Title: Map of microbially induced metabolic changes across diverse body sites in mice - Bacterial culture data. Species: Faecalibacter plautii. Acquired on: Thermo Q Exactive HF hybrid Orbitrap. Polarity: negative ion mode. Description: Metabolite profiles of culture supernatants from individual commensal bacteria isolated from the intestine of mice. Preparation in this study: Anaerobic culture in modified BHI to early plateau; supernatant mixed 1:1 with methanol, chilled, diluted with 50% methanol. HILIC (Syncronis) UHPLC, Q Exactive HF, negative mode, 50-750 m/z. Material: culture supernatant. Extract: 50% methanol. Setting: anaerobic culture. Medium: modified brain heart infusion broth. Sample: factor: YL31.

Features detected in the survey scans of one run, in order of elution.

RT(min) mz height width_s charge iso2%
4.73 375.129 3.5e4 4 - -
4.73 246.087 3.1e4 4 - -
4.73 127.648 2.9e4 8 - -
4.73 269.962 2.1e4 10 - -
4.73 124.991 2.1e4 7 - -
4.73 218.066 2.0e4 8 - -
4.73 355.994 1.9e4 7 - -
4.73 258.074 1.8e4 5 - -
4.73 351.999 1.7e4 5 - -
4.73 124.954 1.6e4 13 - -
4.73 382.134 1.5e4 11 - -
4.73 428.107 1.3e4 5 - -
4.73 401.166 1.2e4 11 - -
4.74 164.011 4.9e4 9 - -
4.74 430.082 4.6e4 11 - -
4.74 128.423 2.7e4 8 - -
4.74 127.685 2.0e4 8 - -
4.74 269.939 1.5e4 10 - -
4.74 203.082 1.3e4 3 - -
4.75 128.042 5.6e4 3 - -
4.75 188.941 2.2e4 12 - -
4.75 225.965 2.1e4 3 - -
4.75 98.949 1.9e4 13 - -
4.75 340.077 1.7e4 4 - -
4.75 249.054 1.5e4 4 - -
4.76 423.223 3.6e4 5 - -
4.76 96.960 2.8e4 19 - -
4.76 503.213 2.8e4 3 - -
4.76 165.990 2.4e4 15 - -
4.76 135.044 1.8e4 4 - -
4.76 442.038 1.7e4 9 - -
4.76 214.071 1.7e4 7 - -
4.76 564.164 1.7e4 10 - -
4.76 359.145 1.7e4 4 - -
4.76 308.197 1.7e4 10 - -
4.76 364.036 1.7e4 12 - -
4.76 336.949 1.6e4 5 - -
4.76 446.056 1.5e4 9 - -
4.76 231.955 1.5e4 21 - -
4.76 551.212 1.4e4 4 - -
